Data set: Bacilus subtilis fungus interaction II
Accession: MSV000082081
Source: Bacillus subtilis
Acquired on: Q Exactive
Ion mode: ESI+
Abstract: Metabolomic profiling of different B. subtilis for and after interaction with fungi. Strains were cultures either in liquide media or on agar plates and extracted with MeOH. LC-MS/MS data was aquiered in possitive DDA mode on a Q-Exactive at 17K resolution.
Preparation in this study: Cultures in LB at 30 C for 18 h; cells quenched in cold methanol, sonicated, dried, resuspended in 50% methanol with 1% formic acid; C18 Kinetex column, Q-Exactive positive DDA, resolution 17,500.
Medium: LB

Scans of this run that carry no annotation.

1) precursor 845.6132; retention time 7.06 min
Product m/z = 120.9940,189.0914,207.1021,217.0877,235.0965,279.0861,313.2012,337.0855,561.3385,673.4658,735.0765,783.6693,785.5906,845.6117
I = 4,15,19,6,19,7,4,6,6,8,5,5,8,100

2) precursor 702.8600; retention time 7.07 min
Product m/z = 90.9767,158.9643,169.1310,219.8061,226.9518,294.9392,320.8777,362.9268,430.9127,512.0851
I = 35,49,1,2,100,5,1,19,2,1

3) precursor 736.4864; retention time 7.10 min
Product m/z = 91.9257,124.9381,157.9204,167.9801,176.9927,185.9907,193.1404,315.2276,401.2058,536.1504,536.2739,736.4869
I = 5,6,4,28,5,11,5,6,7,6,5,100

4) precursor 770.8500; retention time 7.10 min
Product m/z = 78.0416,90.9768,158.9644,226.9297,226.9519,229.1774,239.2804,275.0862,294.9382,362.9257,430.9152,680.7067,729.4875
I = 1,41,48,4,100,2,2,2,2,30,13,2,8

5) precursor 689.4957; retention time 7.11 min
Product m/z = 283.0394,428.3940,465.2427,530.6241,577.3679,689.4969
I = 3,3,11,3,25,100

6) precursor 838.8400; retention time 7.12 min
Product m/z = 79.1011,83.0586,90.9766,102.1021,158.9644,219.8881,221.1904,226.9520,294.9383,362.9263,420.7342,430.9161
I = 2,1,27,2,45,2,2,100,4,24,2,18

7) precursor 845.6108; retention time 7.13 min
Product m/z = 99.9533,124.8328,187.0759,189.0915,198.1708,205.0858,207.1019,217.0874,233.0806,235.0966,261.0761,279.0862,297.0983,326.6682,378.3760,449.2191,561.3373,673.4678,709.4633,733.4935,785.5896,845.6122
I = 3,2,3,10,2,4,9,4,8,9,3,9,12,2,2,3,4,11,3,3,4,100

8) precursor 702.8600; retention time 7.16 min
Product m/z = 90.9768,116.9218,158.9643,226.9519,294.9395,362.9271,430.9181,461.3020,554.9430,637.3798,701.2593
I = 39,2,53,100,3,28,2,2,2,2,2

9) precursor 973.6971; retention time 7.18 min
Product m/z = 103.9857,142.0524,181.0500,207.1373,241.0874,243.1031,259.0973,261.1118,287.0911,289.1049,305.1017,333.0977,351.1087,521.9888,913.6696,973.6987
I = 4,5,6,5,6,6,10,8,5,6,16,8,18,5,6,100

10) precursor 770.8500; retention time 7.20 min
Product m/z = 90.9767,124.1159,158.9644,226.9519,294.9380,362.9276,430.9126,434.0371,729.4872
I = 37,1,49,100,2,18,10,2,8

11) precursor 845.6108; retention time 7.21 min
Product m/z = 83.9560,91.9260,106.9160,107.9259,126.8784,128.8781,149.8957,152.1019,162.8632,174.1436,175.0386,189.0909,207.1020,212.8678,233.0815,235.0966,251.0904,270.3036,279.0859,561.3408,673.4646,709.4518,785.5902,845.6124
I = 2,3,2,2,2,3,2,2,2,3,3,11,11,2,5,3,3,2,11,4,4,4,5,100

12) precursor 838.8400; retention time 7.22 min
Product m/z = 76.9269,90.9767,96.9306,158.9643,226.9518,226.9739,294.9394,362.9269,430.9130
I = 1,28,1,50,100,3,3,26,19

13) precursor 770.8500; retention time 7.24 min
Product m/z = 76.8757,90.9767,158.9643,167.0193,221.9457,226.9519,294.9380,362.9272,430.9147,492.9900,729.4854
I = 1,30,45,2,1,100,3,17,7,2,9

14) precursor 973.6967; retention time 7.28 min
Product m/z = 210.8558,213.0904,243.1016,259.0960,261.1123,269.0816,275.7767,287.0905,294.8078,305.1018,309.0661,333.0955,351.1086,436.9871,444.1791,801.5419,842.4309,913.6659,973.6962
I = 5,7,9,21,9,6,5,22,5,17,5,11,11,6,6,7,6,8,100

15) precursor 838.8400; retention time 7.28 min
Product m/z = 90.9768,158.9643,226.9517,294.9371,362.9264,402.9311,430.9152,498.9038,625.1333
I = 35,52,100,3,18,2,18,2,2

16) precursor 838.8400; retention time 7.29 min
Product m/z = 90.9767,158.9643,175.1908,198.9680,226.9296,226.9520,294.9390,314.3457,339.8893,362.9273,430.9140,627.0020,737.3718
I = 23,43,1,1,3,100,7,2,2,29,24,2,2

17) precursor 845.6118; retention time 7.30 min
Product m/z = 101.0525,169.9997,187.0760,189.0915,205.0871,207.1021,233.0806,235.0970,251.0921,261.0766,279.0864,297.0963,561.3406,673.4592,785.5888,845.6103
I = 4,4,4,16,4,18,9,5,7,6,23,28,5,6,23,100

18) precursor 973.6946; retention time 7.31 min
Product m/z = 108.0433,240.8574,243.1003,259.0966,269.0813,287.0916,289.1061,305.1000,315.0885,333.0975,347.1165,351.1083,362.1226,896.6505,913.6783,973.6961
I = 4,6,7,6,5,20,7,11,7,17,5,18,5,6,20,100

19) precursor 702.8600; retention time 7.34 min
Product m/z = 85.1179,86.9157,90.9768,158.9643,226.9519,294.9383,362.9275,430.9131,542.9340,562.9841,570.0675
I = 1,1,30,41,100,3,19,3,1,1,2

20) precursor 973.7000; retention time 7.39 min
Product m/z = 110.8763,133.9296,180.9357,213.0932,220.7640,241.0860,243.1018,259.0975,261.1104,269.0815,287.0906,305.1021,315.0869,333.0947,351.1081,435.3872,689.4280,799.8995,860.9624,913.6710,973.6981
I = 7,5,6,9,6,8,7,9,9,10,37,12,8,26,14,7,9,8,7,14,100

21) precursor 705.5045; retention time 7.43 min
Product m/z = 85.1014,87.0789,175.8651,238.0657,327.0784,453.2208,579.3605,593.3943,602.3019,705.5067
I = 10,1,2,2,59,25,45,3,2,100

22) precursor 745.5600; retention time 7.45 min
Product m/z = 95.0858,125.9430,150.0990,195.0031,307.3433,324.8016,347.1837,409.1829,493.9014,521.3104,571.2851,633.4314,745.5557
I = 2,2,2,67,2,2,2,4,3,11,2,15,100

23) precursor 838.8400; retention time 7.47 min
Product m/z = 90.9767,113.1058,115.8969,158.9642,220.0708,226.9518,294.9381,362.9267,430.9143,605.2220,695.3234
I = 28,1,1,49,1,100,5,27,18,1,2

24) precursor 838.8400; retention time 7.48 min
Product m/z = 90.9767,158.9642,223.8923,226.9518,277.2411,278.7011,294.3576,294.9409,362.9263,401.8449,430.9148,436.2348
I = 28,47,1,100,1,1,1,2,30,2,18,2

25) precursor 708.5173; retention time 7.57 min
Product m/z = 124.9376,167.9800,176.9925,185.9904,327.0790,383.1415,383.1895,401.2075,439.2041,466.2295,495.2664,543.7198,551.3293,607.3924,663.4542
I = 1,6,1,2,16,41,2,2,71,1,100,1,35,36,25

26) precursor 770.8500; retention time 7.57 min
Product m/z = 90.9768,95.9067,106.9148,129.9120,130.9249,158.9642,226.9520,240.0424,294.9396,362.9268,430.9140
I = 35,1,1,1,1,47,100,1,3,20,6

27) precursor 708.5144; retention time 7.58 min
Product m/z = 167.9802,327.0779,383.1414,439.2036,495.2664,551.3291,607.3923,663.4542
I = 3,13,34,60,100,57,66,43

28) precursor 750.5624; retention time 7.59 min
Product m/z = 85.1014,87.0556,88.0760,88.1124,247.3044,327.0783,404.0583,453.2208,463.7892,579.3611,705.5017
I = 8,4,4,3,3,48,4,29,4,28,100

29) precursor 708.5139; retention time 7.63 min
Product m/z = 327.0782,383.1412,439.2037,495.2664,551.3289,607.3921,663.4545
I = 10,22,44,99,73,100,70

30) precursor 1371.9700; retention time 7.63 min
Product m/z = 100.0233,237.0689,327.0801,383.1416,384.1437,387.3118,439.2045,440.2079,488.9082,495.2670,496.2703,544.0785,551.3289,552.3335,581.3875,607.3932,608.3939,619.8425,663.4550,664.4591,743.5458,884.5085,886.1857,1349.8285
I = 2,3,6,16,3,3,45,17,3,100,56,3,61,32,4,51,46,4,72,59,3,4,3,4

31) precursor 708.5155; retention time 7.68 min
Product m/z = 124.9376,167.9800,176.9921,185.9902,287.1957,327.0785,341.2696,383.1414,401.2073,423.1901,439.2039,466.2318,495.2667,551.3292,607.3923,663.4548,665.4146
I = 4,9,1,3,3,11,1,29,7,4,53,3,100,55,62,40,1

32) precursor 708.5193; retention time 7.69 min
Product m/z = 124.9376,167.9800,176.9924,185.9904,226.0217,287.1958,327.0778,341.2685,383.1416,401.2071,423.1884,439.2039,466.2315,495.2666,551.3292,607.3921,663.4548,665.4124
I = 9,26,3,8,2,5,10,1,29,14,8,49,9,100,55,62,43,2

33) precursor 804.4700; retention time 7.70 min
Product m/z = 124.9376,167.9799,176.9928,185.9904,226.9518,287.1951,315.2278,401.2071,423.1887,429.2351,451.2214,466.2306,494.2628,693.4432,736.4875
I = 8,23,2,6,2,2,5,11,6,5,2,7,3,3,100

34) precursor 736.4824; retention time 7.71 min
Product m/z = 124.9377,142.9484,167.9800,176.9930,182.9793,185.9906,226.0221,287.1956,315.2273,401.2067,423.1887,429.2380,451.2199,466.2309,494.2584,693.4458,736.4879
I = 11,2,33,3,1,10,3,3,7,15,8,7,4,10,2,4,100

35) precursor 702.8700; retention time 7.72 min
Product m/z = 90.9769,95.0202,106.9674,120.9663,158.9644,164.0087,206.1197,226.9525,342.2724,362.9271,429.3863
I = 37,4,4,7,38,19,5,100,5,27,5
